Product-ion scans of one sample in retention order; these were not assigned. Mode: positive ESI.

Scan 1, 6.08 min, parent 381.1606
(244.1705, 26); (265.8680, 20); (296.8769, 20); (301.2027, 98); (319.2194, 56); (320.1863, 20); (351.8730, 18); (361.9579, 23); (364.1964, 27); (381.1629, 100)

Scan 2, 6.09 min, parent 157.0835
(155.9841, 15); (156.1127, 7); (157.0846, 100)

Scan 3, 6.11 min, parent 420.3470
(104.0700, 8); (321.1350, 7); (341.2657, 100); (342.2704, 6); (365.1480, 6); (381.1603, 8); (399.1720, 5); (401.1598, 6); (402.1830, 5); (420.3457, 22)

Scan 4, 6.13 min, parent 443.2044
(195.0601, 4); (195.1358, 3); (339.2513, 4); (363.2448, 9); (363.3053, 5); (364.3202, 3); (401.1657, 4); (419.1800, 3); (437.1859, 8); (443.2043, 100)

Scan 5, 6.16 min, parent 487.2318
(93.0737, 5); (113.1326, 6); (137.1459, 4); (177.1058, 5); (314.2773, 6); (367.2807, 5); (407.2720, 6); (407.4701, 8); (420.2080, 5); (487.2330, 100)

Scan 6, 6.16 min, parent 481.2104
(151.0546, 13); (163.0285, 16); (259.1517, 11); (261.1732, 19); (357.2384, 14); (375.2395, 12); (419.2715, 26); (420.2719, 14); (437.1888, 13); (481.2128, 100)

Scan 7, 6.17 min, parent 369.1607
(136.9204, 22); (154.9389, 13); (172.9411, 50); (190.9525, 84); (192.8807, 9); (208.9597, 13); (350.1816, 9); (351.1496, 18); (352.1539, 11); (369.1599, 100)

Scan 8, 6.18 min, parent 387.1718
(172.9455, 9); (190.9559, 21); (208.9648, 5); (263.0803, 4); (333.1149, 6); (351.1511, 9); (369.1620, 100); (370.1683, 7); (385.2661, 6); (387.1699, 38)

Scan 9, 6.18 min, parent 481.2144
(223.1386, 8); (287.1841, 12); (313.2047, 14); (357.2265, 8); (375.2525, 6); (401.2486, 7); (417.2612, 6); (419.2654, 33); (420.2729, 19); (481.2127, 100)

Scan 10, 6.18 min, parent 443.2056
(133.0862, 13); (195.1237, 7); (265.1671, 6); (363.3089, 100); (364.3174, 11); (381.2894, 5); (419.1805, 8); (441.1720, 7); (441.3098, 6); (443.2017, 30)

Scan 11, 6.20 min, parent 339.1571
(142.9453, 7); (239.0930, 7); (249.9476, 3); (292.9129, 5); (332.1218, 5); (337.1049, 8); (337.1936, 6); (337.2193, 6); (337.2551, 4); (339.1546, 100)

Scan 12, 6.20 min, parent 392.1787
(136.9211, 53); (190.9497, 83); (192.8780, 24); (208.9575, 37); (333.1381, 38); (369.1603, 96); (370.1623, 37); (387.1752, 100); (387.2780, 30); (388.1769, 54)

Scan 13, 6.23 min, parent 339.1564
(85.0921, 6); (142.9369, 39); (145.0827, 8); (196.0831, 7); (197.0843, 9); (256.8404, 7); (276.2328, 8); (297.9281, 10); (309.8658, 7); (339.1570, 100)

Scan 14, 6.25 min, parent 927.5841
(227.2053, 2); (678.9814, 2); (811.4675, 1); (921.3781, 1); (923.0132, 6); (924.0330, 2); (924.6328, 2); (925.0101, 2); (925.0422, 2); (927.5833, 100)

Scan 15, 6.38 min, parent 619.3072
(287.1440, 3); (289.9374, 3); (380.8382, 3); (431.2780, 3); (499.3546, 9); (500.2806, 3); (500.3630, 4); (515.3856, 3); (617.3915, 4); (619.3105, 100)

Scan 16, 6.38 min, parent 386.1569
(91.0547, 100); (91.0740, 39); (233.8889, 39); (256.8656, 30); (299.8944, 30); (301.9143, 23); (321.0670, 36); (357.2679, 29); (369.1588, 26); (384.4114, 28)

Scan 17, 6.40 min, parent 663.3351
(113.0621, 4); (131.0876, 4); (147.0985, 4); (239.1443, 4); (417.4610, 4); (543.3901, 20); (564.4083, 6); (584.7487, 3); (587.6918, 4); (663.3363, 100)

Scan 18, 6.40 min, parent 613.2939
(89.0649, 11); (232.1569, 13); (324.1266, 11); (328.7167, 11); (487.4395, 17); (489.3036, 15); (585.9786, 16); (611.1826, 12); (611.6089, 12); (613.2934, 100)

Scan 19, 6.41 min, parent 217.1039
(157.0749, 4); (217.1039, 100)

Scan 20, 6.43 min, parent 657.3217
(216.1239, 16); (225.1357, 22); (233.0612, 19); (500.7384, 19); (532.5519, 18); (561.3993, 100); (562.3963, 29); (564.3564, 16); (577.3771, 23); (657.3173, 98)

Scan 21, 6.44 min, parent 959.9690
(133.0855, 13); (205.0517, 14); (502.7885, 12); (525.2923, 12); (604.3521, 13); (699.9052, 15); (788.2953, 13); (809.8560, 20); (819.9809, 13); (959.9680, 100)

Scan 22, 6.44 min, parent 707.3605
(284.1771, 6); (293.1374, 6); (313.2372, 7); (329.2424, 5); (363.2141, 6); (587.4153, 31); (588.4150, 7); (605.4103, 7); (705.4221, 7); (707.3608, 100)

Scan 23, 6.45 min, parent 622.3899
(133.0861, 8); (257.2493, 7); (277.9081, 6); (477.3219, 5); (527.9562, 6); (619.3399, 5); (619.4283, 11); (619.8987, 6); (620.4421, 12); (622.3934, 100)

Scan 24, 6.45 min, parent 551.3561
(133.0832, 10); (158.0868, 9); (333.1920, 12); (359.2486, 9); (380.2126, 10); (399.7959, 9); (507.2177, 10); (526.9841, 14); (549.8486, 9); (551.3598, 100)

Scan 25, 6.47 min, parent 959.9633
(398.8544, 16); (574.7172, 15); (634.0748, 18); (663.9171, 14); (858.1182, 15); (892.5551, 14); (903.2884, 16); (937.1902, 13); (957.6284, 17); (959.9750, 100)

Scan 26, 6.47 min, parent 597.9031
(89.0578, 29); (133.0878, 79); (149.1317, 45); (151.9770, 33); (195.1325, 24); (348.8255, 30); (397.0001, 23); (485.3259, 24); (551.2952, 24); (595.3742, 100)

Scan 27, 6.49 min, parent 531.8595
(168.9790, 48); (177.1153, 100); (243.8619, 43); (257.2565, 47); (283.2566, 49); (377.2130, 42); (415.4667, 60); (498.5050, 67); (507.5045, 89); (528.5343, 50)

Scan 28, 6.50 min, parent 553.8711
(185.1354, 63); (321.2788, 53); (352.8743, 47); (393.1880, 46); (432.2540, 48); (470.4859, 58); (476.2902, 46); (527.7714, 47); (533.6430, 55); (551.3585, 100)

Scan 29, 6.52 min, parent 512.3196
(85.1021, 12); (177.1104, 18); (178.1156, 14); (327.1979, 29); (470.4876, 14); (480.4661, 15); (507.4962, 22); (508.0965, 12); (509.8166, 16); (512.3265, 100)

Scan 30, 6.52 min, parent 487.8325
(89.0598, 93); (133.0866, 79); (177.1141, 100); (192.1420, 45); (233.0670, 69); (243.1591, 42); (286.8188, 46); (358.3658, 50); (481.2691, 44); (485.3564, 47)

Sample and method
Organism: Homo sapiens
Acquired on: maXis
Study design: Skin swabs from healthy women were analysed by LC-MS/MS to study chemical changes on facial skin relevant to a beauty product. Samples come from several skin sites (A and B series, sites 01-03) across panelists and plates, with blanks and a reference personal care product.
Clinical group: healthy
Extract: ethanol-water 1:1
Method: C18 reverse phase, ESI positive, maXis
Material: facial skin swab
Study: Shiseido skin samples
Tags: skin, beauty products
Repository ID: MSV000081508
